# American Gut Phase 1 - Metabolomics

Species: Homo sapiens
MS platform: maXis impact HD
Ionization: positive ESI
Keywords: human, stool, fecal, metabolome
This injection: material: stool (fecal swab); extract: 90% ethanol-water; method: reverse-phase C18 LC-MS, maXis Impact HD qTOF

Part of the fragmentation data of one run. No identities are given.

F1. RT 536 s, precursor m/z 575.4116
117.0905[100], 175.1337[81], 233.1720[58], 215.1455[48], 559.4683[39], 186.1252[33], 169.1193[26], 573.4359[25], 573.3574[21], 143.0786[20], 213.1545[20], 293.2712[20], 273.2019[19], 331.2046[18], 557.4496[18], 99.0792[17], 279.2349[17], 461.3669[17], 146.1109[16], 291.2150[15], 333.2800[15], 218.1866[13], 195.1421[13], 82.0742[13], 243.0841[13], 235.1627[11], 347.3058[11], 523.4409[11], 132.1012[11], 166.1177[11], 345.2933[11], 221.1536[10], 284.2246[10], 292.2155[10], 560.4763[10], 108.0857[10]

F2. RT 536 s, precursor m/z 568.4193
310.3107[100], 282.2791[75], 117.0909[63], 175.1310[63], 565.5643[63], 566.5701[55], 566.4887[28], 311.3107[22], 283.2784[16], 327.3386[16], 281.2970[15], 291.2188[13], 309.3338[13], 523.4231[11], 204.1517[11], 118.0967[11], 146.1164[9], 299.3050[9], 176.1400[8], 199.1343[8], 108.0844[8], 134.0736[8], 115.0731[7], 312.3235[7], 233.1686[7], 300.3073[6], 523.4777[6], 355.2184[5], 566.7745[5], 548.5065[5], 95.0847[5], 98.9824[5], 133.0886[5], 328.3384[5], 548.5508[5], 262.2607[5]

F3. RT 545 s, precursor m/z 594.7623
175.1305[100], 117.0904[92], 186.1222[27], 81.0318[23], 244.1653[20], 291.2175[19], 337.2681[18], 294.2438[17], 371.2371[17], 545.3604[16], 273.1863[16], 293.2206[15], 99.0783[14], 225.0582[14], 328.3329[14], 162.1020[13], 389.2321[13], 574.4756[12], 165.1217[12], 233.1712[12], 302.2180[12], 311.3229[12], 429.2668[12], 592.4055[12], 515.3921[11], 517.4460[11], 355.2061[11], 148.1302[10], 591.4880[10], 592.5051[10], 368.2434[9], 145.0851[9], 159.1373[9], 215.1469[9], 389.3333[9], 444.3499[9]

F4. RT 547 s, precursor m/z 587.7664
117.0910[100], 175.1307[49], 584.4562[38], 366.2617[23], 233.1766[19], 585.4571[16], 234.1738[14], 352.2741[13], 154.0957[13], 488.4049[12], 584.5390[12], 352.2425[11], 99.0817[9], 335.2437[9], 118.0904[9], 133.0865[8], 177.1207[8], 77.0413[8], 101.0941[8], 280.2652[8], 154.0598[8], 343.2233[8], 465.3632[8], 469.4218[7], 152.1156[7], 179.0996[7], 195.1490[7], 310.3081[7], 151.0849[7], 319.7899[7], 146.1120[6], 154.1195[6], 137.1051[6], 145.0954[6], 176.1400[6], 185.1553[6]

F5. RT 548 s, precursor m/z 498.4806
98.9839[100], 480.4727[35], 498.4848[32], 495.5736[18], 457.3413[13], 256.2639[11], 267.1757[10], 481.4775[9], 436.3729[7], 238.2509[6], 435.3497[6], 116.9940[6], 242.2428[6], 458.3326[5], 462.4638[5], 80.9725[5], 496.5782[5], 268.1784[4], 495.3982[4], 87.0437[4], 98.9431[3], 111.1236[3], 97.0984[3], 119.0815[3], 438.3801[3], 117.0955[2], 271.3002[2], 298.1550[2], 171.0137[2], 239.2536[2], 437.0860[2], 202.0790[2], 224.2276[2], 481.5713[2], 187.1201[2], 326.2610[2]

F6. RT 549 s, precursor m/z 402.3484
402.3488[100], 137.0592[26], 177.0902[23], 138.0656[12], 136.0514[9], 191.1071[3], 178.0970[3], 150.0677[3], 121.0657[2], 162.0671[2], 107.0501[2], 179.0960[1], 139.0673[1], 276.2082[1], 400.3550[1], 159.0779[1], 163.0768[1], 149.0588[1], 400.3160[1], 187.0516[1], 165.0936[1], 164.0729[1], 400.4502[1], 147.0809[1], 154.0663[1], 135.1185[1], 150.0955[1], 359.2856[1], 304.3080[1], 121.1037[1], 134.0737[1], 135.0829[1], 175.9329[1], 177.0434[1], 192.1117[1], 368.7352[1]

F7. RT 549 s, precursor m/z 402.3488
402.3485[100], 137.0589[18], 177.0905[18], 138.0648[7], 136.0512[7], 150.0683[4], 191.1075[2], 178.0928[2], 163.0757[2], 124.0543[1], 400.3638[1], 149.0940[1], 400.2749[1], 400.3180[1], 359.3015[1], 206.1255[1], 151.0709[1], 121.0612[1], 165.0890[1], 83.0807[1], 399.3550[1], 109.0646[1]

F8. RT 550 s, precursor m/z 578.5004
367.3562[100], 575.4156[28], 575.3831[23], 561.4724[21], 368.3560[15], 576.3987[15], 143.0829[15], 98.9826[13], 145.0999[12], 299.3025[12], 391.3631[12], 517.4252[11], 562.4714[10], 369.3621[9], 371.3351[9], 563.5217[9], 576.4761[9], 576.9003[9], 253.2553[8], 367.2848[8], 275.2319[8], 81.0720[7], 215.1375[7], 258.2277[7], 279.2263[7], 355.2626[7], 398.3171[7], 264.2471[7], 109.1034[6], 142.1220[6], 193.1069[6], 268.2625[6], 310.3077[6], 197.1577[6], 249.1343[6], 359.2364[6]

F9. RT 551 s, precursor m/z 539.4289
539.4297[100], 282.2796[22], 236.2384[10], 537.5338[7], 250.2513[7], 101.0708[5], 431.3503[5], 281.3011[4], 536.6249[4], 95.0825[3], 359.3740[3], 265.2712[3], 337.3127[3], 536.5705[3], 142.0274[3], 441.3720[3], 520.4946[3], 193.1915[3], 226.1834[3], 494.3957[3], 117.0897[3], 299.2955[3], 315.3015[3], 537.4110[3], 192.1104[3], 225.0381[3], 524.5150[3], 537.4658[3], 182.9306[3], 283.2575[3], 522.4913[3], 83.0868[2], 270.2652[2], 287.2681[2], 300.2886[2], 374.1382[2]

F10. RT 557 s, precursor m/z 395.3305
395.3293[100], 393.2054[15], 255.0952[8], 393.3121[8], 393.3818[8], 352.3253[7], 378.3353[7], 268.1744[6], 115.0713[6], 227.1986[5], 241.1045[5], 342.8472[5], 217.0543[5], 168.1380[5], 243.2269[5], 379.2242[5], 161.1281[5], 393.7888[4]

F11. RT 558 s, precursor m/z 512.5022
494.4937[100], 512.5062[99], 270.2827[69], 252.2687[61], 495.4982[40], 492.4727[30], 242.2487[23], 236.2359[21], 264.2696[19], 253.2693[16], 271.2799[16], 243.2513[11], 496.5047[10], 282.2784[10], 288.2880[9], 493.4823[9], 476.4811[9], 142.0247[8], 265.2780[8], 128.0690[8], 254.2519[8], 237.2442[8], 435.3576[7], 283.2649[7], 509.1718[7], 254.2897[7], 472.3694[6], 153.1581[5], 95.0881[5], 79.0262[5], 133.0829[5], 466.4065[4], 510.3356[4], 352.1859[4], 474.4622[4], 510.2236[4]

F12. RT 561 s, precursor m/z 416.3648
416.3636[100], 151.0745[85], 191.1073[27], 414.3748[26], 150.0663[17], 152.0788[9], 83.0842[7], 219.1350[5], 125.1303[5], 177.0969[5], 373.3087[5], 193.1128[5], 220.2178[4], 190.0988[4], 126.1356[4], 135.0824[4], 139.0594[4], 119.0883[3], 205.1276[3], 231.2061[3], 128.1051[3], 164.0845[3], 176.0820[3], 345.2756[3], 163.0701[3], 216.1805[3], 381.3640[3], 414.2984[3], 123.0751[3], 387.3279[3], 354.3254[3], 180.9446[3], 189.0898[3], 191.1455[3], 192.1132[3], 201.1643[3]
